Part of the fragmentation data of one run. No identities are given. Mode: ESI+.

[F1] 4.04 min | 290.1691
59.0512 ... 6; 81.0723 ... 22; 101.0629 ... 24; 109.0683 ... 45; 111.0474 ... 27; 121.1050 ... 29; 123.0841 ... 24; 127.0794 ... 37; 139.1158 ... 23; 157.1262 ... 8; 167.1113 ... 13; 169.0910 ... 100; 185.1227 ... 20; 227.1352 ... 44; 237.1191 ... 8; 255.1301 ... 13; 273.1414 ... 33; 290.1699 ... 24

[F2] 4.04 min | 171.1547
55.0562 ... 21; 71.9313 ... 4; 72.0466 ... 90; 79.0564 ... 5; 83.0880 ... 34; 89.0736 ... 77; 89.9425 ... 11; 93.0727 ... 6; 107.0886 ... 7; 107.9538 ... 7; 108.0924 ... 3; 111.0472 ... 9; 111.0837 ... 9; 125.0998 ... 8; 130.9704 ... 17; 148.9815 ... 27; 153.0952 ... 4; 171.1544 ... 100

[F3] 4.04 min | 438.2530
72.0831 ... 25; 91.0572 ... 7; 119.0527 ... 22; 147.0486 ... 100; 203.1241 ... 5; 204.1081 ... 49; 221.1347 ... 4; 274.1997 ... 4; 275.1832 ... 8; 292.2105 ... 27; 438.2521 ... 44

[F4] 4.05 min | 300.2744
71.0513 ... 6; 72.0828 ... 4; 84.0836 ... 4; 85.0675 ... 6; 86.0626 ... 4; 100.0785 ... 11; 128.1108 ... 96; 133.1049 ... 4; 142.1270 ... 54; 156.1429 ... 8; 175.1160 ... 4; 255.1203 ... 17; 300.2732 ... 100

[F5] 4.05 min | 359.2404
69.0720 ... 11; 81.0360 ... 4; 86.0990 ... 100; 87.0579 ... 6; 96.0835 ... 6; 98.0264 ... 6; 110.0269 ... 3; 113.1103 ... 3; 132.1068 ... 6; 138.0959 ... 7; 141.1064 ... 16; 148.0565 ... 11; 155.1224 ... 18; 165.0236 ... 5; 166.0911 ... 4; 183.1185 ... 17; 200.1455 ... 69; 228.1413 ... 32

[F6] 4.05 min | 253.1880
67.0564 ... 22; 69.0720 ... 18; 81.0724 ... 57; 93.0729 ... 23; 95.0884 ... 100; 105.0731 ... 22; 107.0887 ... 51; 109.1046 ... 45; 119.0892 ... 34; 121.1049 ... 14; 123.1204 ... 17; 133.1052 ... 21; 175.1534 ... 17; 191.1491 ... 14; 217.1649 ... 23; 223.1760 ... 38; 235.1760 ... 71; 253.1873 ... 19

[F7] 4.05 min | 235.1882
58.0671 ... 5; 69.0722 ... 3; 81.0723 ... 4; 86.0990 ... 100; 91.0572 ... 3; 93.0728 ... 8; 95.0886 ... 3; 105.0731 ... 6; 107.0888 ... 12; 119.0891 ... 6; 121.1049 ... 6; 133.1053 ... 3; 135.1210 ... 5; 173.1382 ... 4; 175.1533 ... 6; 235.1870 ... 19

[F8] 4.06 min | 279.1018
69.0720 ... 4; 86.0989 ... 10; 92.0522 ... 7; 97.0679 ... 8; 98.0710 ... 3; 108.0474 ... 4; 115.0791 ... 4; 116.0821 ... 3; 120.0844 ... 6; 123.0831 ... 2; 124.0909 ... 8; 149.0279 ... 59; 156.0161 ... 5; 201.0525 ... 21; 204.0507 ... 10; 219.0634 ... 32; 225.1547 ... 3; 279.1013 ... 100

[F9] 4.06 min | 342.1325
69.0720 ... 10; 70.0674 ... 13; 91.0568 ... 9; 105.0730 ... 9; 107.0524 ... 18; 109.0317 ... 33; 111.0475 ... 12; 111.0839 ... 11; 161.1010 ... 15; 181.1269 ... 9; 189.0970 ... 18; 191.1123 ... 19; 207.1076 ... 22; 209.1232 ... 34; 225.1189 ... 100; 227.1346 ... 20; 289.0808 ... 9; 307.0938 ... 87

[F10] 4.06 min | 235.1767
58.0671 ... 3; 81.0725 ... 6; 86.0990 ... 100; 91.0571 ... 3; 93.0727 ... 6; 95.0885 ... 5; 105.0731 ... 5; 107.0887 ... 13; 119.0891 ... 8; 121.1045 ... 6; 133.1052 ... 4; 135.1210 ... 4; 173.1381 ... 3; 175.1536 ... 5

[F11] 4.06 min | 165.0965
51.8971 ... 5; 67.0564 ... 31; 69.0356 ... 4; 81.0723 ... 20; 91.0570 ... 12; 93.0727 ... 9; 95.0521 ... 44; 95.0883 ... 16; 107.0887 ... 6; 109.1044 ... 29; 119.0523 ... 6; 119.0892 ... 14; 123.0845 ... 5; 137.1003 ... 100; 147.0490 ... 7; 165.0961 ... 29

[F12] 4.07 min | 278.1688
55.0561 ... 15; 57.0355 ... 17; 69.0720 ... 19; 79.0566 ... 10; 81.0723 ... 14; 97.0678 ... 92; 99.0468 ... 6; 99.0836 ... 8; 101.0628 ... 14; 109.0680 ... 12; 111.0472 ... 7; 115.0789 ... 100; 123.0840 ... 9; 125.0632 ... 18; 143.0745 ... 12; 165.0963 ... 8; 169.0915 ... 8; 243.1300 ... 14

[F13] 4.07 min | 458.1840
72.0830 ... 78; 85.0309 ... 9; 86.0989 ... 13; 95.0156 ... 19; 97.0314 ... 16; 108.0146 ... 10; 110.0306 ... 8; 113.0268 ... 11; 117.1056 ... 15; 126.0255 ... 28; 138.0592 ... 10; 141.0223 ... 8; 220.0337 ... 48; 228.1409 ... 30; 248.0297 ... 100; 266.0405 ... 33; 284.0520 ... 20; 327.2130 ... 11

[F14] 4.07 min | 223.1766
55.0562 ... 8; 67.0564 ... 30; 69.0720 ... 8; 79.0566 ... 15; 81.0723 ... 71; 93.0727 ... 19; 95.0885 ... 100; 107.0887 ... 38; 109.1043 ... 39; 121.1045 ... 15; 123.0841 ... 20; 123.1204 ... 24; 149.0282 ... 25; 149.0638 ... 7; 163.1534 ... 16; 177.0597 ... 11; 205.1644 ... 11; 223.1756 ... 44

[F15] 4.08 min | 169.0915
67.0563 ... 4; 69.0356 ... 24; 79.0566 ... 13; 81.0724 ... 59; 83.0518 ... 4; 85.0674 ... 10; 95.0885 ... 8; 99.0833 ... 7; 107.0888 ... 4; 109.0682 ... 100; 109.1045 ... 9; 111.0475 ... 80; 123.0843 ... 52; 123.1206 ... 39; 127.0793 ... 39; 151.0798 ... 14; 169.0913 ... 37

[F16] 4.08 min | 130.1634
57.0719 ... 9; 67.0563 ... 2; 71.9315 ... 3; 72.9391 ... 2; 74.0259 ... 14; 74.0987 ... 12; 78.0010 ... 5; 84.0469 ... 4; 84.0833 ... 7; 84.9578 ... 2; 87.0066 ... 17; 88.1147 ... 55; 89.9425 ... 5; 107.9536 ... 2; 113.9672 ... 3; 130.1630 ... 100

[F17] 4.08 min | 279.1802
86.0990 ... 7; 103.0573 ... 4; 120.0845 ... 100; 124.0910 ... 3; 149.0279 ... 13; 201.0526 ... 5; 219.0634 ... 7; 279.1785 ... 7

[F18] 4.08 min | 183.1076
56.9442 ... 19; 67.0564 ... 21; 72.9393 ... 16; 81.0722 ... 12; 93.0727 ... 8; 95.0519 ... 12; 95.0884 ... 56; 97.9718 ... 16; 109.1043 ... 20; 113.9672 ... 83; 119.0894 ... 16; 121.1050 ... 7; 123.0842 ... 100; 131.9781 ... 18; 137.1002 ... 44; 141.9630 ... 12; 159.9738 ... 13; 165.0957 ... 30

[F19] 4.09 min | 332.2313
60.0464 ... 21; 69.0721 ... 8; 81.0722 ... 4; 86.0990 ... 95; 87.0579 ... 8; 97.0675 ... 4; 109.0679 ... 4; 121.1052 ... 5; 128.1107 ... 11; 132.1061 ... 6; 139.1162 ... 12; 169.0906 ... 5; 173.1337 ... 100; 201.1293 ... 37; 203.1339 ... 8; 259.1964 ... 8; 269.1466 ... 4; 279.1308 ... 4

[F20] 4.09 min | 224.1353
58.0671 ... 14; 60.0828 ... 10; 77.0409 ... 3; 79.0566 ... 22; 91.0570 ... 20; 93.0727 ... 68; 95.0521 ... 7; 103.0575 ... 3; 105.0479 ... 3; 113.9673 ... 5; 119.0529 ... 7; 121.0685 ... 23; 141.9630 ... 2; 155.9793 ... 3; 165.0597 ... 40; 177.9608 ... 2; 200.9791 ... 2; 224.1349 ... 100

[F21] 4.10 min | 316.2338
69.0721 ... 7; 86.0990 ... 100; 132.1057 ... 8; 157.1385 ... 39; 185.1340 ... 29

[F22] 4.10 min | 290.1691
59.0511 ... 7; 60.0465 ... 6; 81.0725 ... 15; 101.0629 ... 26; 109.0682 ... 37; 111.0475 ... 28; 121.1050 ... 26; 123.0840 ... 24; 123.1206 ... 9; 127.0794 ... 34; 139.1160 ... 20; 167.1118 ... 16; 169.0912 ... 100; 185.1227 ... 14; 227.1344 ... 40; 255.1298 ... 9; 273.1413 ... 31; 290.1693 ... 20

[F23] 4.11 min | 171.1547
55.0563 ... 25; 71.9314 ... 4; 72.0466 ... 87; 83.0880 ... 26; 86.0988 ... 5; 89.0736 ... 92; 89.9426 ... 19; 93.0727 ... 9; 97.0681 ... 5; 107.0887 ... 5; 107.9538 ... 7; 111.0472 ... 4; 111.0838 ... 12; 125.0998 ... 9; 130.9704 ... 16; 143.1230 ... 3; 148.9814 ... 21; 171.1544 ... 100

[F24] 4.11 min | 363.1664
70.0674 ... 4; 96.0836 ... 12; 108.0840 ... 5; 122.1002 ... 7; 124.0795 ... 10; 134.0641 ... 14; 136.0801 ... 7; 148.0801 ... 7; 152.0752 ... 100; 166.0913 ... 35; 168.0706 ... 7; 194.0870 ... 81; 275.1461 ... 10; 303.1424 ... 6; 317.1589 ... 7; 335.1717 ... 4; 345.1551 ... 14; 363.1657 ... 21

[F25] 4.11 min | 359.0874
86.0990 ... 53; 109.0317 ... 14; 130.0455 ... 12; 136.0560 ... 12; 137.0275 ... 10; 137.0637 ... 14; 147.0484 ... 16; 148.0565 ... 47; 149.0641 ... 24; 155.1223 ... 14; 165.0232 ... 30; 193.0189 ... 51; 195.0346 ... 13; 200.1451 ... 36; 205.0186 ... 10; 228.1408 ... 19; 329.0758 ... 25; 359.0861 ... 100

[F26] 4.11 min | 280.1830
86.0990 ... 34; 87.1022 ... 18; 104.0610 ... 4; 120.0845 ... 100; 121.0879 ... 97; 149.0284 ... 5; 150.0314 ... 5; 202.0560 ... 5; 219.0643 ... 5; 220.0662 ... 6; 280.1811 ... 16

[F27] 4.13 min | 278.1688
55.0562 ... 15; 57.0354 ... 17; 59.0511 ... 6; 69.0720 ... 22; 79.0565 ... 9; 81.0722 ... 6; 97.0677 ... 100; 101.0626 ... 13; 109.0680 ... 9; 111.0473 ... 9; 115.0789 ... 91; 120.0843 ... 5; 123.0842 ... 8; 125.0635 ... 21; 143.0743 ... 9; 165.0952 ... 10; 169.0906 ... 7; 243.1292 ... 6

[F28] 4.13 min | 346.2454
56.0514 ... 10; 69.0719 ... 6; 74.0622 ... 35; 81.0722 ... 3; 84.0470 ... 5; 86.0625 ... 4; 86.0990 ... 100; 91.0571 ... 4; 101.0738 ... 16; 105.0734 ... 4; 132.1061 ... 4; 142.1267 ... 15; 143.1222 ... 4; 187.1496 ... 80; 215.1455 ... 55; 233.1564 ... 12; 245.1970 ... 4; 328.2296 ... 4

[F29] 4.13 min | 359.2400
81.0360 ... 19; 86.0990 ... 100; 109.0316 ... 15; 121.0318 ... 14; 123.0477 ... 14; 130.0452 ... 16; 137.0639 ... 16; 147.0485 ... 29; 148.0564 ... 68; 149.0645 ... 36; 155.1225 ... 21; 165.0232 ... 59; 183.1181 ... 21; 193.0190 ... 69; 195.0348 ... 19; 200.1455 ... 83; 228.1410 ... 39; 329.0744 ... 30

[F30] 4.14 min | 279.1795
86.0990 ... 57; 103.0575 ... 4; 120.0844 ... 100; 149.0279 ... 16; 166.0911 ... 5; 201.0521 ... 8; 204.0493 ... 4; 219.0634 ... 10; 279.1783 ... 8

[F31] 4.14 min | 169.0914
69.0357 ... 12; 79.0565 ... 14; 81.0723 ... 56; 85.0673 ... 6; 99.0832 ... 4; 109.0682 ... 100; 111.0474 ... 37; 123.0842 ... 43; 127.0791 ... 15; 151.0797 ... 7; 169.0918 ... 15

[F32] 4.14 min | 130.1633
57.0718 ... 9; 58.9503 ... 2; 63.9038 ... 2; 71.9312 ... 3; 74.0258 ... 17; 74.0986 ... 7; 78.0013 ... 3; 84.0473 ... 2; 84.0832 ... 5; 87.0068 ... 13; 88.0784 ... 2; 88.1147 ... 46; 89.9425 ... 3; 107.9537 ... 3; 130.1629 ... 100

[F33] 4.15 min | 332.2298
60.0464 ... 21; 86.0989 ... 81; 87.0578 ... 14; 121.0684 ... 4; 128.1107 ... 7; 132.1060 ... 6; 139.1161 ... 3; 149.0638 ... 5; 173.1336 ... 100; 201.1296 ... 37; 203.1336 ... 5; 259.1984 ... 3

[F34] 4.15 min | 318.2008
51.8993 ... 4; 86.0990 ... 100; 91.0570 ... 8; 95.0882 ... 7; 130.0689 ... 14; 132.0847 ... 21; 137.0088 ... 6; 143.0740 ... 9; 144.0849 ... 21; 146.0646 ... 21; 159.0967 ... 36; 170.0661 ... 13; 188.0766 ... 54; 205.1028 ... 49; 225.1188 ... 8; 301.1638 ... 17

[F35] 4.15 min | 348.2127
81.0723 ... 32; 91.0568 ... 16; 93.0726 ... 11; 97.0678 ... 9; 109.0681 ... 55; 111.0475 ... 12; 121.0685 ... 42; 121.1049 ... 14; 122.0307 ... 17; 123.0475 ... 24; 123.0840 ... 19; 149.0643 ... 100; 161.0641 ... 12; 165.0594 ... 11; 169.0910 ... 66; 191.1126 ... 9; 313.1169 ... 30; 331.1278 ... 19

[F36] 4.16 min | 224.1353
58.0670 ... 14; 60.0828 ... 11; 79.0566 ... 23; 91.0569 ... 18; 93.0727 ... 77; 95.0521 ... 5; 103.0572 ... 5; 105.0478 ... 2; 113.9672 ... 4; 119.0525 ... 8; 121.0685 ... 29; 155.9795 ... 3; 165.0594 ... 37; 224.1347 ... 100

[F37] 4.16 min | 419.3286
57.0719 ... 51; 71.0877 ... 92; 72.0251 ... 4; 75.9423 ... 5; 85.1038 ... 57; 86.0989 ... 10; 127.1516 ... 5; 132.8724 ... 5; 149.0278 ... 100; 172.8798 ... 5; 308.0011 ... 6; 313.7188 ... 5

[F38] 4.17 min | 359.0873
81.0360 ... 9; 86.0990 ... 17; 107.0521 ... 9; 109.0318 ... 10; 121.0319 ... 8; 130.0453 ... 9; 136.0558 ... 10; 137.0271 ... 10; 137.0639 ... 10; 147.0486 ... 18; 148.0563 ... 45; 149.0642 ... 28; 165.0234 ... 40; 193.0190 ... 47; 195.0343 ... 12; 200.1457 ... 12; 329.0757 ... 21; 359.0863 ... 100

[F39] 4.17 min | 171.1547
55.0562 ... 34; 69.0719 ... 11; 72.0466 ... 100; 79.0566 ... 5; 83.0878 ... 40; 86.0991 ... 6; 89.0736 ... 98; 89.9425 ... 16; 93.0726 ... 14; 107.0888 ... 9; 107.9536 ... 7; 111.0479 ... 7; 111.0837 ... 41; 125.0998 ... 25; 130.9704 ... 17; 148.9818 ... 31; 153.0959 ... 8; 171.1543 ... 99

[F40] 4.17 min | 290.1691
81.0724 ... 12; 93.0726 ... 10; 101.0630 ... 35; 109.0682 ... 55; 111.0474 ... 29; 121.1049 ... 26; 123.0842 ... 25; 127.0791 ... 31; 139.1159 ... 16; 149.1008 ... 11; 167.1118 ... 22; 169.0909 ... 100; 185.1224 ... 21; 191.1123 ... 10; 227.1340 ... 53; 237.1190 ... 13; 273.1389 ... 28; 290.1679 ... 23

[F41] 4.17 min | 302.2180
86.0990 ... 100; 132.1058 ... 11; 143.1223 ... 69; 171.1180 ... 25; 256.1232 ... 5

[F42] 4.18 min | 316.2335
86.0990 ... 100; 132.1059 ... 6; 157.1383 ... 56; 185.1342 ... 35

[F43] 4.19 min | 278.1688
55.0562 ... 13; 57.0354 ... 16; 59.0512 ... 6; 69.0720 ... 16; 79.0566 ... 7; 81.0723 ... 4; 97.0677 ... 94; 101.0627 ... 11; 109.0683 ... 9; 111.0475 ... 4; 115.0788 ... 100; 123.0841 ... 13; 125.0635 ... 27; 143.0746 ... 8; 165.0960 ... 8; 169.0911 ... 10; 215.1336 ... 4; 243.1301 ... 10

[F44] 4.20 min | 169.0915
67.0563 ... 5; 69.0356 ... 5; 79.0566 ... 11; 81.0724 ... 57; 85.0673 ... 3; 93.0729 ... 3; 95.0882 ... 7; 107.0886 ... 7; 109.0681 ... 100; 109.1046 ... 21; 111.0474 ... 28; 123.0843 ... 42; 123.1206 ... 4; 127.0794 ... 7; 133.1052 ... 8; 151.0801 ... 7; 151.1162 ... 5; 169.0909 ... 9

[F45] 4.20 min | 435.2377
55.0561 ... 6; 70.0673 ... 27; 72.0829 ... 89; 87.0577 ... 24; 98.0266 ... 7; 99.0947 ... 5; 107.0524 ... 57; 116.0742 ... 86; 127.0904 ... 32; 141.1066 ... 29; 169.1021 ... 28; 186.1293 ... 100; 193.1033 ... 8; 214.1249 ... 82; 292.1746 ... 27; 320.1701 ... 25; 329.1917 ... 12; 435.2353 ... 14

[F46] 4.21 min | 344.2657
69.0718 ... 4; 72.0830 ... 50; 86.0990 ... 100; 185.1705 ... 44; 213.1659 ... 28

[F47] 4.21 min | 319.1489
55.0562 ... 5; 57.0355 ... 6; 59.0511 ... 7; 67.0565 ... 5; 69.0722 ... 9; 73.0305 ... 12; 79.0564 ... 5; 81.0724 ... 43; 85.0309 ... 29; 95.0158 ... 5; 107.0887 ... 28; 113.0268 ... 16; 123.0471 ... 5; 125.0999 ... 100; 141.0225 ... 11; 143.1110 ... 28; 147.0083 ... 4; 274.0796 ... 4

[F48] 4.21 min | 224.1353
58.0672 ... 14; 60.0828 ... 9; 79.0566 ... 25; 91.0570 ... 18; 93.0727 ... 73; 95.0519 ... 6; 103.0574 ... 2; 105.0480 ... 3; 113.9671 ... 4; 119.0527 ... 8; 121.0685 ... 22; 155.9792 ... 3; 159.9739 ... 3; 165.0597 ... 40; 200.9788 ... 3; 224.1349 ... 100

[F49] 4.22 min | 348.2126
81.0723 ... 11; 91.0568 ... 4; 101.0627 ... 6; 109.0681 ... 22; 111.0474 ... 4; 121.0683 ... 14; 123.0478 ... 27; 123.0842 ... 9; 149.0643 ... 100; 161.0645 ... 16; 165.0596 ... 11; 166.0777 ... 7; 169.0910 ... 41; 187.1022 ... 4; 242.1304 ... 9; 295.1061 ... 8; 313.1154 ... 29; 331.1278 ... 22

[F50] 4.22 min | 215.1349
67.0564 ... 7; 79.0564 ... 5; 81.0723 ... 24; 91.0570 ... 10; 93.0727 ... 9; 95.0884 ... 8; 97.0678 ... 8; 105.0731 ... 12; 107.0886 ... 26; 109.0679 ... 10; 109.1045 ... 65; 123.0842 ... 13; 123.1205 ... 9; 133.1052 ... 52; 151.1163 ... 100; 169.1274 ... 31; 179.1122 ... 13; 215.1344 ... 17

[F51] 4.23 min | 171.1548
55.0561 ... 36; 69.0721 ... 19; 71.9313 ... 6; 72.0466 ... 100; 81.0723 ... 4; 83.0880 ... 46; 89.0736 ... 77; 89.9426 ... 12; 91.0570 ... 5; 93.0728 ... 26; 107.0889 ... 19; 111.0474 ... 6; 111.0838 ... 72; 125.1000 ... 39; 130.9706 ... 16; 148.9815 ... 26; 153.0956 ... 13; 171.1544 ... 99

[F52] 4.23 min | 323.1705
96.0838 ... 6; 124.0794 ... 29; 136.0798 ... 54; 138.0958 ... 3; 164.0756 ... 100; 182.0867 ... 82

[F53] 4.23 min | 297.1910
67.0563 ... 4; 69.0721 ... 4; 71.0514 ... 5; 71.0877 ... 4; 81.0723 ... 5; 93.0475 ... 5; 95.0630 ... 6; 95.0886 ... 3; 121.0433 ... 34; 139.0545 ... 100; 297.1896 ... 70

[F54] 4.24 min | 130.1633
57.0718 ... 7; 60.0464 ... 2; 67.0559 ... 2; 69.0813 ... 2; 71.9316 ... 2; 74.0258 ... 14; 74.0986 ... 14; 84.0833 ... 7; 85.0676 ... 3; 86.0988 ... 2; 87.0067 ... 17; 88.1147 ... 49; 92.0175 ... 2; 96.0126 ... 2; 107.9535 ... 2; 113.9669 ... 4; 130.1630 ... 100

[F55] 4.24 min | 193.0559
105.0729 ... 3; 122.0398 ... 2; 133.0325 ... 32; 137.0638 ... 8; 145.9810 ... 1; 149.0641 ... 3; 150.0357 ... 3; 165.0592 ... 4; 175.1177 ... 1; 178.0313 ... 16; 188.0340 ... 1; 193.0554 ... 100

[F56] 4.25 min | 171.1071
55.0562 ... 35; 69.0356 ... 3; 69.0722 ... 18; 71.9312 ... 3; 72.0466 ... 100; 83.0880 ... 51; 89.0736 ... 90; 89.9426 ... 6; 89.9647 ... 3; 93.0728 ... 24; 107.0888 ... 19; 111.0473 ... 5; 111.0839 ... 69; 125.0998 ... 48; 130.9703 ... 6; 148.9812 ... 6; 153.0956 ... 12; 171.1064 ... 4

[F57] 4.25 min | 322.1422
55.0562 ... 6; 79.0566 ... 7; 81.0723 ... 24; 93.0723 ... 10; 95.0881 ... 6; 105.0734 ... 6; 107.0887 ... 24; 109.0681 ... 20; 109.1046 ... 10; 123.0842 ... 11; 123.1206 ... 11; 126.0258 ... 36; 127.0792 ... 13; 133.1052 ... 20; 151.1163 ... 100; 179.1120 ... 89; 304.1310 ... 26; 322.1417 ... 13

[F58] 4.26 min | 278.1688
55.0561 ... 9; 57.0354 ... 11; 59.0513 ... 6; 69.0720 ... 21; 79.0566 ... 10; 97.0678 ... 100; 101.0627 ... 11; 109.0684 ... 8; 111.0471 ... 7; 115.0788 ... 77; 123.0841 ... 12; 125.0632 ... 27; 143.0748 ... 13; 169.0906 ... 8; 181.1276 ... 6; 189.1174 ... 11; 215.1349 ... 6; 243.1295 ... 5

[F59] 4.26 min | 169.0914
69.0357 ... 6; 79.0566 ... 13; 81.0723 ... 55; 95.0884 ... 4; 109.0681 ... 100; 109.1044 ... 5; 111.0474 ... 26; 123.0841 ... 41; 127.0790 ... 9; 151.0797 ... 4; 169.0912 ... 8

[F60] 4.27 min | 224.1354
58.0671 ... 12; 60.0828 ... 9; 77.0406 ... 3; 79.0567 ... 20; 91.0570 ... 17; 93.0727 ... 65; 95.0519 ... 3; 113.9674 ... 2; 119.0529 ... 7; 121.0686 ... 22; 159.9741 ... 3; 165.0598 ... 32; 224.1349 ... 100

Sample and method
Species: Mus musculus
Acquired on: Q Exactive
Project: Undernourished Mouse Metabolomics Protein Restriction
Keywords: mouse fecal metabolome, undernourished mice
